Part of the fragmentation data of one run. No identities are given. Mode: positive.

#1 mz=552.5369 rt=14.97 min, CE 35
Big peaks | 417.9574
Mid-size peaks | 348.8337 355.1331 360.0156 370.1091 378.0706 419.1564 421.9049 430.1065 450.1193 461.1126 493.1443 516.5029 520.1743 534.3444 535.1699
Small peaks | 206.0387 358.0846 370.9486 372.3869 436.0854 455.3023

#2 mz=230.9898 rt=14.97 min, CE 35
Big peaks | 143.0979
Mid-size peaks | 70.8976
Small peaks | 85.0409 85.9860 115.0435 124.9667 127.0574 142.1479 168.9399 170.9130 183.9690 185.0015 186.8322 203.0943 211.9812 213.0542

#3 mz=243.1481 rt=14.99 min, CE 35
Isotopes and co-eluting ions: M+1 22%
Big peaks | 197.0018
Mid-size peaks | 85.0744 129.0023 145.0950 225.0789
Small peaks | 99.0835 126.9754 159.0797 169.0951 181.1742 199.1650 215.2195

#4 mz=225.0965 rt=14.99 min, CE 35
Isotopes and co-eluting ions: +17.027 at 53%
Big peaks | 178.9952 207.0411
Mid-size peaks | 209.0171
Small peaks | 83.0410 94.9433 96.8920 104.8963 111.0760 120.9671 123.0099 133.0728 134.8313 146.9795 163.0372 164.9893 167.0682 183.0454 183.9891 188.9388 193.0301 197.0944 208.0489

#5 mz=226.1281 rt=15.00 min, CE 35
Big peaks | 208.0724 208.8751
Mid-size peaks | 190.9593
Small peaks | 120.0832 162.8407 166.0844 180.0214 210.0163

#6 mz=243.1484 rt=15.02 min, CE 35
Big peaks | 197.0638
Mid-size peaks | 85.0505 128.9430 145.0879 225.0461
Small peaks | 99.0285 127.0880 159.0595 169.0691 181.1097 199.1354

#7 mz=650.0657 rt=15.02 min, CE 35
Big peaks | 405.1048 444.9032 487.9321 538.4199 541.4455 551.8510 605.5975 631.3144
Mid-size peaks | 272.1042 403.4979 456.5347

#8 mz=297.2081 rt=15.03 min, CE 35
Big peaks | 279.1830
Mid-size peaks | 221.1954
Small peaks | 175.0648 207.1392 239.1065

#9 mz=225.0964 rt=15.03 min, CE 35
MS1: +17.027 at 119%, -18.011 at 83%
Big peaks | 207.0979
Mid-size peaks | 178.9606 188.9548
Small peaks | 104.8946 110.9330 120.8670 123.0421 133.0371 140.8638 147.0438 155.0506 161.0593 163.0446 164.0727 165.0221 167.0966 181.1229 183.0064 183.9690 197.0951 208.0602 208.9826

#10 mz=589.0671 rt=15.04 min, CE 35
Big peaks | 408.9999 426.9705
Mid-size peaks | 307.0267 367.0218 397.0348
Small peaks | 276.9962 318.9921 336.9194 373.0680 391.0755 570.9412

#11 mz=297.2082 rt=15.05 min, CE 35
Big peaks | 279.1415
Mid-size peaks | 221.0624
Small peaks | 175.0115 207.1277 239.1905

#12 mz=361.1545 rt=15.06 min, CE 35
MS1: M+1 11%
Big peaks | 270.9978 324.8640 325.9626 342.9112
Mid-size peaks | 140.9768 199.1799 211.1916 231.1050 258.9534 269.2443 314.9340 317.1310 344.0037
Small peaks | 180.7900 228.9676 259.8878 280.1596 301.3087 303.2026 307.2627 316.3629 333.1462

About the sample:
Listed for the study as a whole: Petroselinum crispum, blank sample
Acquired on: LTQ-FT (Thermo Fisher Scientific)
Sample: treatment: greenhouse grown, 15N labeled; tissue: shoot; organism: Petroselinum crispum; cultivar: Paramount
Study: LC-MS analysis of parsley
Repository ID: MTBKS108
